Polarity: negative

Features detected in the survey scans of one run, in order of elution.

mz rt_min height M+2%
144.897 19.22 4.1e0 -
115.924 19.22 3.0e0 -
100.935 19.23 5.1e0 -
132.865 19.23 4.1e0 -
146.938 19.24 2.3e1 -
344.859 19.24 4.1e0 -
263.862 19.25 1.5e1 -
162.979 19.25 1.5e1 -
217.861 19.25 1.3e1 -
152.907 19.25 9.1e0 -
496.724 19.25 4.1e0 -
103.919 19.27 1.5e1 -
352.851 19.27 1.0e1 -
134.989 19.28 1.3e1 -
159.890 19.28 1.2e1 -
150.916 19.28 9.1e0 -
429.798 19.28 3.0e0 -
206.974 19.29 1.8e1 -
151.928 19.31 3.0e0 -
105.937 19.31 5.1e0 -
160.896 19.33 5.1e0 -
274.866 19.36 3.0e0 -
570.705 19.36 3.0e0 -
663.679 19.36 2.0e0 -
103.921 19.37 1.4e1 -
160.889 19.37 7.1e0 -
190.875 19.37 6.1e0 -
105.941 19.37 4.1e0 -
230.879 19.37 2.0e0 -
218.865 19.38 1.4e1 -
570.705 19.38 3.0e0 -
421.789 19.38 3.0e0 -
344.874 19.39 3.3e0 -
162.897 19.40 1.2e1 -
210.946 19.41 8.1e0 -
140.898 19.41 7.1e0 -
190.927 19.42 2.1e1 -
335.800 19.42 5.1e0 -
114.945 19.43 3.0e0 -
173.876 19.44 1.6e1 -
378.796 19.45 2.0e0 -
145.931 19.46 8.7e0 -
